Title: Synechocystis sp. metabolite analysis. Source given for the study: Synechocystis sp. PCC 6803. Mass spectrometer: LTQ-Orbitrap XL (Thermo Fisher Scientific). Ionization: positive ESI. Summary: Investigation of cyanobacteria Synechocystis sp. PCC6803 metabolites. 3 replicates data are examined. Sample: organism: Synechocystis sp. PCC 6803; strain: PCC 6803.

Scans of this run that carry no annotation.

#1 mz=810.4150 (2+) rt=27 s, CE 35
# m/z	intensidad
609.2806	0.435
665.8428	0.334
666.3440	0.248
666.8461	0.094
679.8404	0.870
680.3422	0.674
680.8427	0.241
722.3850	0.215
722.8869	0.176
736.3828	1.000
736.8832	0.785
737.3851	0.334
787.9054	0.139
788.4069	0.109
994.4878	0.098
1065.5239	0.186
1066.5272	0.114
1164.5924	0.444
1165.5967	0.290
1166.6000	0.098
1221.6141	0.258
1222.6189	0.172

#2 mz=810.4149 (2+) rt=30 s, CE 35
# m/z	intensidad
609.2806	1.000
665.8423	0.074
666.3434	0.057
666.8461	0.023
679.8396	0.234
680.3414	0.180
680.8417	0.060
722.3839	0.059
722.8858	0.044
736.3818	0.345
736.8824	0.245
737.3844	0.093
787.9041	0.056
788.4062	0.041
793.3942	0.022
994.4868	0.024
1065.5227	0.051
1066.5267	0.027
1164.5909	0.112
1165.5955	0.066
1221.6132	0.052
1222.6165	0.036

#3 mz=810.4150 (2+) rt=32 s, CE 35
# m/z	intensidad
609.2806	0.521
665.8425	0.223
666.3436	0.192
679.8400	0.709
680.3417	0.550
680.8422	0.197
722.3846	0.165
722.8865	0.145
736.3823	1.000
736.8828	0.709
737.3848	0.242
787.9051	0.160
788.4064	0.105
793.3932	0.068
994.4869	0.076
1065.5232	0.139
1066.5258	0.078
1164.5917	0.340
1165.5964	0.217
1166.5984	0.073
1221.6128	0.164
1222.6194	0.114

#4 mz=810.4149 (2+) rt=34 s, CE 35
# m/z	intensidad
609.2789	0.149
665.8433	0.533
666.3448	0.409
666.8463	0.171
679.8406	1.000
680.3424	0.817
680.8427	0.324
681.3450	0.115
722.3859	0.258
722.8874	0.205
736.3830	0.754
736.8837	0.580
737.3848	0.265
994.4879	0.169
1065.5245	0.354
1066.5278	0.205
1164.5920	0.794
1165.5962	0.518
1166.6006	0.189
1221.6141	0.601
1222.6184	0.407
1223.6200	0.152

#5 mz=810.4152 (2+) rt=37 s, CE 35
# m/z	intensidad
665.8422	0.122
666.3433	0.104
666.8454	0.038
679.8396	0.419
680.3412	0.306
680.8414	0.101
722.3840	0.105
722.8864	0.074
736.3817	0.612
736.8824	0.416
737.3846	0.156
787.9045	0.089
788.4058	0.069
793.3928	0.041
810.4148	1.000
994.4858	0.038
1065.5229	0.079
1066.5259	0.042
1164.5908	0.189
1165.5958	0.119
1221.6124	0.088
1222.6171	0.054

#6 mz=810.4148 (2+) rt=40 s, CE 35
# m/z	intensidad
665.8420	0.160
666.3429	0.130
666.8452	0.049
679.8396	0.529
680.3412	0.405
680.8417	0.135
722.3840	0.123
722.8857	0.094
736.3818	0.748
736.8824	0.530
737.3844	0.199
787.9050	0.112
788.4061	0.083
793.3928	0.052
810.4148	1.000
994.4858	0.049
1065.5225	0.107
1066.5253	0.057
1164.5906	0.246
1165.5953	0.147
1221.6127	0.115
1222.6161	0.082

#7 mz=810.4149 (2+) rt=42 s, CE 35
# m/z	intensidad
665.8421	0.403
666.3434	0.302
666.8455	0.114
679.8397	0.942
680.3412	0.788
680.8418	0.294
722.3842	0.233
722.8860	0.197
736.3818	1.000
736.8823	0.830
737.3841	0.374
737.8868	0.107
787.9046	0.120
810.4148	0.643
994.4867	0.113
1065.5225	0.228
1066.5253	0.130
1164.5908	0.539
1165.5952	0.347
1166.5989	0.118
1221.6125	0.322
1222.6176	0.215

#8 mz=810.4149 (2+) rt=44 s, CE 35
# m/z	intensidad
665.8418	0.222
666.3430	0.183
666.8439	0.065
679.8394	0.695
680.3411	0.532
680.8418	0.176
722.3839	0.170
722.8856	0.136
736.3815	1.000
736.8821	0.708
737.3843	0.275
787.9040	0.160
788.4059	0.116
793.3929	0.071
810.4148	0.294
994.4863	0.072
1065.5223	0.137
1066.5261	0.075
1164.5906	0.326
1165.5946	0.194
1221.6130	0.147
1222.6174	0.102

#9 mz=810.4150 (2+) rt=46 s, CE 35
# m/z	intensidad
665.8419	0.234
666.3431	0.194
666.8456	0.076
679.8395	0.732
680.3413	0.562
680.8417	0.204
722.3841	0.173
722.8855	0.140
736.3817	1.000
736.8822	0.700
737.3843	0.258
787.9044	0.169
788.4059	0.113
793.3937	0.075
810.4148	0.190
994.4849	0.073
1065.5223	0.144
1066.5253	0.085
1164.5906	0.362
1165.5952	0.217
1221.6123	0.162
1222.6167	0.124

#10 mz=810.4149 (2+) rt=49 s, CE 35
# m/z	intensidad
665.8419	0.326
666.3431	0.244
666.8448	0.087
679.8396	0.856
680.3412	0.665
680.8418	0.243
722.3842	0.214
722.8862	0.168
736.3818	1.000
736.8823	0.775
737.3840	0.329
787.9048	0.144
788.4058	0.112
810.4148	0.776
994.4869	0.094
1065.5229	0.180
1066.5251	0.109
1164.5906	0.432
1165.5953	0.290
1166.5980	0.098
1221.6124	0.246
1222.6168	0.168

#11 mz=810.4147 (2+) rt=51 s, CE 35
# m/z	intensidad
665.8421	0.246
666.3429	0.192
666.8455	0.080
679.8397	0.686
680.3414	0.534
680.8417	0.203
722.3839	0.173
722.8864	0.136
736.3819	1.000
736.8824	0.681
737.3845	0.239
787.9045	0.155
788.4059	0.103
810.4148	0.661
994.4871	0.074
1065.5237	0.141
1066.5266	0.083
1164.5907	0.333
1165.5948	0.213
1166.6000	0.069
1221.6129	0.159
1222.6172	0.117

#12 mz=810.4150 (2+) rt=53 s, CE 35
# m/z	intensidad
665.8419	0.202
666.3435	0.150
666.8455	0.056
679.8397	0.630
680.3414	0.474
680.8419	0.172
722.3843	0.155
722.8860	0.118
736.3818	0.886
736.8824	0.623
737.3845	0.224
787.9045	0.148
788.4061	0.098
793.3931	0.062
810.4148	1.000
994.4861	0.064
1065.5226	0.127
1066.5261	0.070
1164.5911	0.307
1165.5953	0.186
1221.6132	0.140
1222.6169	0.102

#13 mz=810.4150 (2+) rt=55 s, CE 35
# m/z	intensidad
665.8421	0.169
666.3430	0.132
666.8454	0.050
679.8397	0.559
680.3412	0.401
680.8420	0.137
722.3841	0.121
722.8859	0.109
736.3818	0.777
736.8824	0.547
737.3843	0.202
787.9046	0.114
788.4057	0.087
793.3926	0.056
810.4148	1.000
994.4865	0.059
1065.5228	0.102
1066.5247	0.061
1164.5909	0.255
1165.5950	0.154
1221.6124	0.109
1222.6163	0.078

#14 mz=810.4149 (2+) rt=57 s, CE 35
# m/z	intensidad
665.8421	0.374
666.3433	0.272
666.8453	0.108
679.8397	0.886
680.3413	0.694
680.8417	0.272
722.3843	0.219
722.8860	0.181
736.3820	1.000
736.8824	0.812
737.3841	0.365
787.9047	0.133
788.4062	0.108
810.4148	0.671
994.4865	0.107
1065.5231	0.207
1066.5255	0.121
1164.5909	0.488
1165.5953	0.315
1166.5983	0.114
1221.6129	0.287
1222.6172	0.190

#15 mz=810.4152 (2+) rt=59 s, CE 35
# m/z	intensidad
665.8420	0.314
666.3436	0.228
666.8453	0.093
679.8397	0.815
680.3414	0.636
680.8418	0.234
722.3841	0.194
722.8859	0.167
736.3818	1.000
736.8824	0.746
737.3843	0.294
787.9046	0.151
788.4064	0.115
810.4148	0.804
994.4853	0.094
1065.5231	0.171
1066.5249	0.104
1164.5909	0.413
1165.5952	0.256
1166.5991	0.094
1221.6127	0.223
1222.6166	0.162

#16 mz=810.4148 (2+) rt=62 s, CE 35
# m/z	intensidad
665.8419	0.206
666.3430	0.151
666.8454	0.061
679.8396	0.627
680.3414	0.462
680.8418	0.179
722.3840	0.145
722.8857	0.122
736.3818	0.848
736.8823	0.599
737.3845	0.206
787.9040	0.135
788.4059	0.098
793.3922	0.065
810.4148	1.000
994.4873	0.066
1065.5227	0.118
1066.5259	0.072
1164.5912	0.290
1165.5946	0.180
1221.6125	0.134
1222.6173	0.097

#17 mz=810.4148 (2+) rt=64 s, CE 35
# m/z	intensidad
665.8420	0.343
666.3432	0.246
666.8453	0.095
679.8397	0.859
680.3412	0.701
680.8418	0.257
722.3836	0.214
722.8859	0.176
736.3819	1.000
736.8822	0.777
737.3841	0.352
787.9047	0.131
788.4065	0.107
810.4148	0.662
994.4863	0.101
1065.5226	0.203
1066.5251	0.115
1164.5908	0.476
1165.5948	0.311
1166.5978	0.107
1221.6125	0.270
1222.6172	0.184

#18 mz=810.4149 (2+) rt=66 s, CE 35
# m/z	intensidad
665.8422	0.398
666.3433	0.306
666.8456	0.115
679.8397	0.956
680.3414	0.777
680.8417	0.289
722.3841	0.241
722.8860	0.205
736.3819	1.000
736.8823	0.812
737.3842	0.381
737.8860	0.114
787.9052	0.120
810.4148	0.602
994.4871	0.114
1065.5228	0.227
1066.5253	0.129
1164.5908	0.532
1165.5956	0.336
1166.5986	0.120
1221.6129	0.329
1222.6171	0.214

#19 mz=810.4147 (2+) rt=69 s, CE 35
# m/z	intensidad
665.8420	0.249
666.3431	0.194
666.8453	0.085
679.8397	0.746
680.3413	0.568
680.8419	0.204
722.3835	0.178
722.8857	0.140
736.3818	1.000
736.8823	0.678
737.3843	0.249
787.9041	0.160
788.4056	0.116
810.4148	0.901
994.4868	0.077
1065.5232	0.142
1066.5250	0.088
1164.5906	0.359
1165.5948	0.231
1166.5997	0.073
1221.6129	0.176
1222.6166	0.125

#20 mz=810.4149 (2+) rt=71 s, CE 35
# m/z	intensidad
665.8420	0.136
666.3431	0.088
679.8398	0.418
680.3413	0.301
680.8417	0.100
722.3835	0.105
722.8858	0.081
727.8729	0.036
736.3819	0.612
736.8824	0.443
737.3845	0.154
787.9047	0.094
788.4058	0.072
793.3931	0.043
810.4148	1.000
994.4868	0.043
1065.5228	0.073
1066.5251	0.042
1164.5905	0.183
1165.5959	0.111
1221.6133	0.077
1222.6168	0.055

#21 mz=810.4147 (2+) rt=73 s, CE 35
# m/z	intensidad
665.8419	0.246
666.3431	0.202
666.8454	0.074
679.8396	0.733
680.3412	0.554
680.8419	0.197
722.3840	0.172
722.8855	0.139
736.3817	1.000
736.8823	0.711
737.3843	0.243
787.9046	0.152
788.4055	0.105
810.4148	0.621
994.4863	0.075
1065.5231	0.136
1066.5245	0.081
1164.5908	0.339
1165.5958	0.211
1166.5977	0.069
1221.6125	0.170
1222.6176	0.120

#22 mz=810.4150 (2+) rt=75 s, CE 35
# m/z	intensidad
665.8420	0.175
666.3431	0.143
666.8448	0.056
679.8395	0.582
680.3412	0.432
680.8417	0.139
722.3839	0.143
722.8852	0.116
736.3818	0.809
736.8824	0.588
737.3845	0.213
787.9048	0.130
788.4059	0.092
793.3931	0.054
810.4148	1.000
994.4869	0.058
1065.5221	0.114
1066.5247	0.067
1164.5909	0.279
1165.5952	0.168
1221.6130	0.130
1222.6176	0.092

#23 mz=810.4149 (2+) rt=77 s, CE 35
# m/z	intensidad
665.8420	0.207
666.3435	0.169
666.8457	0.077
679.8397	0.704
680.3414	0.519
680.8420	0.183
722.3840	0.177
722.8857	0.128
736.3818	0.959
736.8823	0.669
737.3846	0.233
787.9047	0.146
788.4058	0.108
793.3938	0.067
810.4148	1.000
994.4858	0.070
1065.5236	0.130
1066.5244	0.076
1164.5908	0.317
1165.5957	0.197
1221.6133	0.145
1222.6169	0.107

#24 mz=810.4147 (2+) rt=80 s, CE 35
# m/z	intensidad
665.8419	0.253
666.3432	0.213
666.8452	0.086
679.8397	0.750
680.3414	0.585
680.8420	0.214
722.3842	0.180
722.8860	0.154
736.3819	1.000
736.8824	0.715
737.3843	0.265
787.9047	0.155
788.4061	0.113
810.4148	0.904
994.4865	0.080
1065.5219	0.166
1066.5243	0.086
1164.5911	0.368
1165.5958	0.245
1166.5975	0.077
1221.6128	0.177
1222.6169	0.137

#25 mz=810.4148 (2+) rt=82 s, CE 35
# m/z	intensidad
665.8420	0.361
666.3434	0.260
666.8455	0.102
679.8397	0.909
680.3412	0.708
680.8417	0.273
722.3843	0.209
722.8860	0.181
736.3819	1.000
736.8823	0.844
737.3843	0.365
787.9045	0.144
788.4058	0.114
810.4148	0.731
994.4868	0.109
1065.5226	0.214
1066.5249	0.114
1164.5909	0.491
1165.5950	0.312
1166.5977	0.110
1221.6128	0.279
1222.6174	0.187

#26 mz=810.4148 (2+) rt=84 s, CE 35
# m/z	intensidad
665.8422	0.152
666.3428	0.130
666.8453	0.046
679.8396	0.511
680.3412	0.387
680.8417	0.139
722.3848	0.115
722.8853	0.091
736.3818	0.773
736.8822	0.539
737.3843	0.190
787.9044	0.120
788.4056	0.092
793.3926	0.053
810.4148	1.000
994.4868	0.050
1065.5220	0.097
1066.5250	0.051
1164.5905	0.244
1165.5953	0.140
1221.6122	0.111
1222.6168	0.069

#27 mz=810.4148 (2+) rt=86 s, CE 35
# m/z	intensidad
665.8422	0.500
666.3436	0.369
666.8453	0.158
679.8397	1.000
680.3413	0.811
680.8416	0.322
681.3440	0.109
722.3846	0.253
722.8863	0.208
736.3820	0.750
736.8824	0.600
737.3841	0.277
810.4148	0.269
994.4866	0.147
1065.5228	0.295
1066.5256	0.177
1164.5906	0.699
1165.5950	0.450
1166.5990	0.156
1221.6124	0.483
1222.6172	0.324
1223.6176	0.118

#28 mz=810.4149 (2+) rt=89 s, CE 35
# m/z	intensidad
665.8419	0.248
666.3433	0.202
666.8455	0.080
679.8395	0.742
680.3414	0.565
680.8419	0.204
722.3840	0.186
722.8859	0.148
736.3818	1.000
736.8823	0.708
737.3842	0.242
787.9045	0.158
788.4058	0.113
810.4148	0.863
994.4862	0.072
1065.5232	0.151
1066.5247	0.091
1164.5909	0.355
1165.5953	0.228
1166.5990	0.076
1221.6127	0.179
1222.6166	0.129

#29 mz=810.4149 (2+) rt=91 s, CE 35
# m/z	intensidad
665.8420	0.458
666.3433	0.356
666.8453	0.135
679.8397	1.000
680.3412	0.815
680.8416	0.327
681.3439	0.105
722.3845	0.259
722.8863	0.215
736.3818	0.867
736.8823	0.723
737.3840	0.338
737.8860	0.106
810.4148	0.514
994.4862	0.134
1065.5227	0.266
1066.5251	0.155
1164.5906	0.625
1165.5950	0.405
1166.5988	0.141
1221.6124	0.408
1222.6172	0.260

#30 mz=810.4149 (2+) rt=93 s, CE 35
# m/z	intensidad
665.8421	0.224
666.3434	0.182
666.8450	0.079
679.8397	0.685
680.3412	0.508
680.8417	0.203
722.3838	0.163
722.8858	0.132
736.3818	0.957
736.8824	0.642
737.3843	0.226
787.9045	0.154
788.4064	0.100
810.4148	1.000
994.4861	0.072
1065.5229	0.137
1066.5245	0.080
1164.5911	0.326
1165.5955	0.203
1166.5984	0.069
1221.6128	0.157
1222.6166	0.114

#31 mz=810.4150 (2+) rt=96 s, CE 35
# m/z	intensidad
665.8419	0.097
666.3426	0.071
679.8396	0.316
680.3412	0.229
680.8418	0.075
722.3839	0.073
722.8855	0.058
736.3817	0.466
736.8824	0.327
737.3843	0.108
787.9048	0.064
788.4061	0.048
793.3935	0.034
810.4148	1.000
994.4854	0.030
1065.5225	0.059
1066.5267	0.030
1164.5906	0.138
1165.5952	0.083
1166.5977	0.024
1221.6118	0.058
1222.6147	0.039

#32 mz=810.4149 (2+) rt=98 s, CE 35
# m/z	intensidad
665.8420	0.229
666.3434	0.179
666.8451	0.068
679.8395	0.697
680.3413	0.523
680.8420	0.185
722.3842	0.165
722.8860	0.129
736.3818	0.954
736.8823	0.669
737.3843	0.242
787.9045	0.152
788.4059	0.104
793.3935	0.068
810.4148	1.000
994.4855	0.068
1065.5222	0.141
1066.5240	0.075
1164.5909	0.327
1165.5953	0.200
1221.6122	0.151
1222.6180	0.108

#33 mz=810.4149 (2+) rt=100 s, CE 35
# m/z	intensidad
665.8420	0.356
666.3433	0.266
666.8453	0.102
679.8397	0.896
680.3413	0.706
680.8419	0.258
722.3842	0.222
722.8859	0.179
736.3818	1.000
736.8824	0.807
737.3842	0.358
787.9048	0.142
788.4057	0.121
810.4148	0.603
994.4865	0.099
1065.5227	0.200
1066.5250	0.116
1164.5908	0.478
1165.5955	0.310
1166.5981	0.110
1221.6125	0.273
1222.6171	0.188

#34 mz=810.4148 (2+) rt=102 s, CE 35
# m/z	intensidad
665.8417	0.213
666.3430	0.167
666.8450	0.071
679.8395	0.667
680.3412	0.507
680.8416	0.194
722.3840	0.166
722.8857	0.131
736.3818	0.956
736.8823	0.657
737.3842	0.229
787.9044	0.150
788.4056	0.104
793.3926	0.065
810.4148	1.000
994.4879	0.068
1065.5228	0.131
1066.5258	0.074
1164.5907	0.313
1165.5950	0.199
1221.6134	0.144
1222.6166	0.104

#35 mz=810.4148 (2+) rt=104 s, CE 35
# m/z	intensidad
665.8417	0.099
666.3433	0.069
666.8446	0.027
679.8394	0.331
680.3412	0.217
680.8422	0.082
722.3839	0.077
722.8860	0.058
736.3817	0.476
736.8824	0.334
737.3844	0.130
787.9038	0.071
788.4052	0.055
793.3945	0.034
810.4148	1.000
994.4837	0.029
1065.5238	0.061
1066.5259	0.030
1164.5906	0.141
1165.5955	0.087
1221.6138	0.064
1222.6163	0.039

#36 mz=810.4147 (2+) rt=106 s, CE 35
# m/z	intensidad
665.8420	0.248
666.3431	0.213
666.8453	0.070
679.8397	0.728
680.3412	0.561
680.8417	0.202
722.3841	0.181
722.8854	0.140
736.3818	1.000
736.8823	0.669
737.3843	0.248
787.9045	0.150
788.4059	0.099
810.4148	0.624
994.4859	0.071
1065.5227	0.149
1066.5256	0.082
1164.5906	0.345
1165.5950	0.232
1166.5990	0.072
1221.6125	0.178
1222.6169	0.129

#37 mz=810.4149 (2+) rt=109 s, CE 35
# m/z	intensidad
665.8420	0.322
666.3433	0.234
666.8456	0.090
679.8395	0.843
680.3413	0.643
680.8417	0.227
722.3842	0.195
722.8859	0.162
736.3818	1.000
736.8822	0.767
737.3842	0.318
787.9045	0.143
788.4061	0.114
810.4148	0.585
994.4866	0.093
1065.5223	0.182
1066.5256	0.110
1164.5908	0.417
1165.5953	0.272
1166.5981	0.089
1221.6127	0.235
1222.6171	0.158

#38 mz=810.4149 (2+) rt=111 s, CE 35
# m/z	intensidad
665.8420	0.354
666.3432	0.258
666.8451	0.107
679.8396	0.896
680.3414	0.710
680.8419	0.252
722.3843	0.218
722.8864	0.183
736.3818	1.000
736.8823	0.806
737.3842	0.349
787.9045	0.136
788.4059	0.111
810.4148	0.784
994.4863	0.094
1065.5228	0.199
1066.5258	0.113
1164.5911	0.467
1165.5952	0.300
1166.5989	0.103
1221.6127	0.269
1222.6171	0.191

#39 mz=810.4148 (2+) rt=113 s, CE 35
# m/z	intensidad
665.8421	0.427
666.3433	0.314
666.8451	0.119
679.8397	1.000
680.3412	0.777
680.8417	0.311
722.3843	0.237
722.8860	0.209
736.3819	0.962
736.8823	0.787
737.3840	0.368
737.8862	0.118
787.9048	0.111
810.4148	0.543
994.4863	0.122
1065.5227	0.246
1066.5258	0.150
1164.5908	0.578
1165.5953	0.373
1166.5986	0.131
1221.6127	0.359
1222.6167	0.236

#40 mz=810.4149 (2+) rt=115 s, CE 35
# m/z	intensidad
665.8420	0.369
666.3432	0.267
666.8449	0.104
679.8397	0.935
680.3413	0.736
680.8419	0.247
722.3841	0.223
722.8860	0.177
736.3818	1.000
736.8823	0.825
737.3841	0.362
787.9047	0.129
788.4064	0.123
810.4148	0.792
994.4863	0.101
1065.5225	0.200
1066.5255	0.116
1164.5908	0.494
1165.5952	0.317
1166.6000	0.106
1221.6128	0.292
1222.6172	0.187

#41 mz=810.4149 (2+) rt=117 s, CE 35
# m/z	intensidad
665.8420	0.436
666.3434	0.337
666.8455	0.125
679.8397	1.000
680.3412	0.821
680.8418	0.317
722.3843	0.257
722.8859	0.210
736.3818	0.945
736.8823	0.782
737.3842	0.369
737.8862	0.109
787.9048	0.103
810.4148	0.525
994.4867	0.128
1065.5228	0.253
1066.5255	0.149
1164.5907	0.599
1165.5951	0.387
1166.5988	0.132
1221.6128	0.374
1222.6174	0.248

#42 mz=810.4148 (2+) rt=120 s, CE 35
# m/z	intensidad
665.8419	0.450
666.3433	0.330
666.8452	0.128
679.8395	1.000
680.3410	0.817
680.8414	0.329
681.3434	0.099
722.3841	0.246
722.8860	0.217
736.3817	0.947
736.8821	0.783
737.3838	0.370
737.8860	0.117
810.4148	0.115
994.4864	0.128
1065.5223	0.258
1066.5250	0.152
1164.5905	0.599
1165.5947	0.397
1166.5983	0.132
1221.6123	0.375
1222.6167	0.247

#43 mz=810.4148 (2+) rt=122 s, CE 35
# m/z	intensidad
665.8419	0.225
666.3433	0.159
666.8453	0.069
679.8397	0.649
680.3412	0.500
680.8420	0.167
722.3837	0.154
722.8859	0.130
736.3818	0.933
736.8824	0.663
737.3843	0.228
787.9047	0.140
788.4063	0.107
793.3924	0.060
810.4148	1.000
994.4861	0.066
1065.5221	0.126
1066.5245	0.070
1164.5908	0.303
1165.5951	0.189
1221.6123	0.139
1222.6169	0.100

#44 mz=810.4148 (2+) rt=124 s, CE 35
# m/z	intensidad
665.8419	0.426
666.3431	0.318
666.8452	0.125
679.8394	1.000
680.3411	0.795
680.8414	0.312
722.3840	0.236
722.8859	0.200
736.3816	0.972
736.8820	0.815
737.3839	0.379
737.8857	0.117
787.9046	0.112
810.4148	0.205
994.4864	0.121
1065.5225	0.247
1066.5251	0.143
1164.5905	0.571
1165.5947	0.366
1166.5977	0.127
1221.6124	0.347
1222.6166	0.237

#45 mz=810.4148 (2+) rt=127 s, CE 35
# m/z	intensidad
665.8417	0.109
666.3434	0.089
666.8463	0.033
679.8395	0.368
680.3414	0.283
680.8420	0.091
722.3837	0.094
722.8851	0.071
736.3816	0.555
736.8823	0.387
737.3845	0.141
787.9039	0.084
788.4059	0.059
793.3927	0.037
810.4148	1.000
994.4858	0.037
1065.5231	0.070
1066.5237	0.039
1164.5913	0.174
1165.5955	0.101
1221.6125	0.075
1222.6155	0.052

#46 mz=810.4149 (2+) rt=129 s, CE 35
# m/z	intensidad
665.8419	0.149
666.3424	0.118
666.8456	0.042
679.8395	0.499
680.3412	0.359
680.8420	0.119
722.3839	0.124
722.8854	0.094
736.3818	0.720
736.8823	0.492
737.3845	0.177
787.9048	0.110
788.4056	0.081
793.3931	0.043
810.4148	1.000
994.4864	0.049
1065.5217	0.094
1066.5255	0.051
1164.5907	0.220
1165.5946	0.133
1221.6140	0.102
1222.6151	0.065

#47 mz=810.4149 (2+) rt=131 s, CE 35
# m/z	intensidad
665.8420	0.204
666.3430	0.163
666.8455	0.067
679.8391	0.714
680.3409	0.503
680.8412	0.177
722.3837	0.157
722.8848	0.129
736.3813	1.000
736.8818	0.715
737.3839	0.263
787.9036	0.161
788.4052	0.104
793.3920	0.066
810.4148	0.214
994.4863	0.066
1065.5214	0.132
1066.5237	0.063
1164.5900	0.310
1165.5947	0.188
1221.6117	0.134
1222.6163	0.103

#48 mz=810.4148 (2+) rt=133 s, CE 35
# m/z	intensidad
665.8417	0.292
666.3433	0.226
666.8450	0.089
679.8396	0.814
680.3415	0.610
680.8419	0.216
722.3843	0.195
722.8859	0.167
736.3818	1.000
736.8823	0.746
737.3841	0.300
787.9046	0.145
788.4059	0.107
810.4148	0.784
994.4858	0.089
1065.5227	0.174
1066.5260	0.101
1164.5909	0.413
1165.5951	0.268
1166.5978	0.094
1221.6129	0.219
1222.6171	0.158

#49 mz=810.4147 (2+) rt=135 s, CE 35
# m/z	intensidad
665.8419	0.347
666.3431	0.249
666.8448	0.108
679.8397	0.862
680.3413	0.693
680.8418	0.255
722.3842	0.217
722.8862	0.178
736.3818	1.000
736.8823	0.791
737.3842	0.333
787.9046	0.137
788.4061	0.115
810.4148	0.806
994.4863	0.103
1065.5229	0.198
1066.5249	0.116
1164.5908	0.455
1165.5952	0.288
1166.5989	0.099
1221.6123	0.267
1222.6172	0.184

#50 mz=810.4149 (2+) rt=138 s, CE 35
# m/z	intensidad
665.8419	0.319
666.3434	0.247
666.8452	0.096
679.8397	0.874
680.3413	0.685
680.8419	0.242
722.3843	0.213
722.8858	0.166
736.3818	1.000
736.8823	0.774
737.3842	0.336
787.9045	0.148
788.4062	0.117
810.4148	0.787
994.4869	0.095
1065.5223	0.188
1066.5254	0.114
1164.5909	0.456
1165.5951	0.288
1166.5989	0.102
1221.6128	0.254
1222.6173	0.178

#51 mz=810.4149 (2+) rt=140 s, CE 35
# m/z	intensidad
665.8419	0.294
666.3433	0.225
666.8456	0.085
679.8396	0.814
680.3412	0.632
680.8420	0.221
722.3840	0.190
722.8856	0.152
736.3818	1.000
736.8823	0.746
737.3842	0.310
787.9044	0.148
788.4061	0.107
810.4148	0.403
994.4861	0.087
1065.5227	0.170
1066.5260	0.103
1164.5907	0.398
1165.5952	0.249
1166.5981	0.091
1221.6128	0.209
1222.6173	0.152

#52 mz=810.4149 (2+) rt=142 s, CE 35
# m/z	intensidad
665.8421	0.310
666.3433	0.233
666.8452	0.093
679.8397	0.826
680.3414	0.635
680.8418	0.233
722.3839	0.184
722.8860	0.161
736.3819	1.000
736.8824	0.748
737.3843	0.310
787.9048	0.134
788.4056	0.111
810.4148	0.808
994.4865	0.087
1065.5227	0.177
1066.5256	0.105
1164.5909	0.404
1165.5953	0.270
1166.5978	0.097
1221.6127	0.231
1222.6178	0.156

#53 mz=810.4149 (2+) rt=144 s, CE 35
# m/z	intensidad
665.8422	0.481
666.3437	0.357
666.8455	0.143
679.8397	1.000
680.3414	0.817
680.8416	0.330
681.3440	0.110
722.3846	0.250
722.8862	0.211
736.3820	0.788
736.8825	0.650
737.3842	0.295
810.4148	0.469
994.4866	0.139
1065.5231	0.273
1066.5256	0.163
1164.5907	0.665
1165.5950	0.417
1166.5989	0.146
1221.6125	0.454
1222.6171	0.291
1223.6177	0.105

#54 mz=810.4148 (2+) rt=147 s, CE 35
# m/z	intensidad
665.8422	0.340
666.3434	0.251
666.8455	0.098
679.8397	0.863
680.3413	0.663
680.8417	0.245
722.3843	0.208
722.8863	0.162
736.3820	1.000
736.8824	0.803
737.3843	0.333
787.9045	0.133
788.4062	0.110
810.4148	0.706
994.4863	0.097
1065.5225	0.194
1066.5250	0.107
1164.5908	0.453
1165.5953	0.293
1166.5991	0.098
1221.6127	0.248
1222.6174	0.172

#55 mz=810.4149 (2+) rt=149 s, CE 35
# m/z	intensidad
665.8421	0.160
666.3431	0.117
666.8449	0.055
679.8395	0.551
680.3411	0.397
680.8419	0.151
722.3839	0.134
722.8856	0.098
736.3817	0.740
736.8824	0.541
737.3845	0.208
787.9044	0.119
788.4063	0.078
793.3937	0.058
810.4148	1.000
994.4861	0.054
1065.5221	0.102
1066.5258	0.055
1164.5906	0.239
1165.5956	0.155
1221.6124	0.116
1222.6177	0.079

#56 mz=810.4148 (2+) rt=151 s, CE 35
# m/z	intensidad
665.8420	0.272
666.3434	0.217
666.8455	0.084
679.8397	0.790
680.3414	0.591
680.8419	0.217
722.3845	0.185
722.8859	0.148
736.3819	1.000
736.8824	0.696
737.3842	0.283
787.9045	0.150
788.4056	0.118
810.4148	0.788
994.4871	0.081
1065.5231	0.162
1066.5251	0.094
1164.5912	0.374
1165.5955	0.248
1166.5980	0.081
1221.6121	0.202
1222.6167	0.143

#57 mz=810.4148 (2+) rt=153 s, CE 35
# m/z	intensidad
665.8420	0.048
666.3436	0.031
666.8445	0.014
679.8395	0.151
680.3411	0.108
680.8415	0.042
722.3840	0.034
722.8861	0.028
736.3818	0.229
736.8825	0.166
737.3848	0.059
787.9062	0.035
788.4056	0.026
793.3920	0.013
810.4148	1.000
994.4882	0.013
1065.5233	0.027
1066.5233	0.014
1164.5912	0.068
1165.5934	0.039
1221.6132	0.024
1222.6191	0.018

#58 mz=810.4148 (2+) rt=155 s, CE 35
# m/z	intensidad
665.8420	0.332
666.3431	0.247
666.8451	0.094
679.8396	0.868
680.3412	0.679
680.8418	0.267
722.3840	0.205
722.8859	0.171
736.3818	1.000
736.8822	0.787
737.3843	0.349
787.9042	0.139
788.4056	0.118
810.4148	0.365
994.4863	0.100
1065.5227	0.189
1066.5248	0.109
1164.5909	0.457
1165.5950	0.294
1166.5977	0.097
1221.6124	0.258
1222.6168	0.173

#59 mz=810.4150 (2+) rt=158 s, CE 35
# m/z	intensidad
665.8420	0.449
666.3434	0.344
666.8453	0.126
679.8397	1.000
680.3413	0.812
680.8417	0.330
681.3437	0.102
722.3844	0.243
722.8862	0.209
736.3819	0.913
736.8823	0.762
737.3840	0.359
737.8859	0.114
810.4148	0.248
994.4865	0.131
1065.5227	0.254
1066.5258	0.152
1164.5907	0.590
1165.5951	0.384
1166.5989	0.132
1221.6125	0.372
1222.6171	0.239

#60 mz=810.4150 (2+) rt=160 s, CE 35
# m/z	intensidad
665.8420	0.259
666.3433	0.209
666.8456	0.081
679.8396	0.761
680.3413	0.594
680.8418	0.205
722.3843	0.185
722.8857	0.147
736.3818	1.000
736.8822	0.689
737.3842	0.279
787.9047	0.163
788.4056	0.107
810.4148	0.835
994.4854	0.079
1065.5229	0.154
1066.5262	0.089
1164.5911	0.372
1165.5952	0.238
1166.5983	0.081
1221.6122	0.189
1222.6166	0.148

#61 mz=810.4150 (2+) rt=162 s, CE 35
# m/z	intensidad
665.8419	0.460
666.3434	0.318
666.8453	0.130
679.8395	1.000
680.3412	0.805
680.8415	0.324
681.3438	0.101
722.3841	0.254
722.8858	0.216
736.3817	0.949
736.8822	0.768
737.3839	0.355
737.8860	0.107
810.4148	0.405
994.4859	0.128
1065.5226	0.256
1066.5254	0.153
1164.5906	0.591
1165.5948	0.383
1166.5989	0.140
1221.6127	0.381
1222.6171	0.248

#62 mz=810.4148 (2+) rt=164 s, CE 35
# m/z	intensidad
665.8421	0.516
666.3436	0.379
666.8455	0.151
679.8396	1.000
680.3412	0.803
680.8416	0.325
681.3440	0.108
722.3846	0.261
722.8863	0.209
736.3818	0.765
736.8824	0.593
737.3840	0.265
810.4148	0.421
994.4865	0.153
1065.5227	0.315
1066.5258	0.185
1164.5906	0.716
1165.5948	0.470
1166.5994	0.166
1221.6124	0.516
1222.6168	0.343
1223.6182	0.128

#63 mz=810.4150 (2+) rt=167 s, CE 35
# m/z	intensidad
665.8420	0.359
666.3433	0.264
666.8458	0.096
679.8396	0.945
680.3414	0.687
680.8417	0.259
722.3841	0.227
722.8863	0.181
736.3818	1.000
736.8823	0.840
737.3840	0.365
787.9046	0.146
788.4062	0.123
810.4148	0.552
994.4860	0.105
1065.5223	0.201
1066.5256	0.125
1164.5907	0.484
1165.5951	0.307
1166.5992	0.108
1221.6125	0.278
1222.6171	0.189
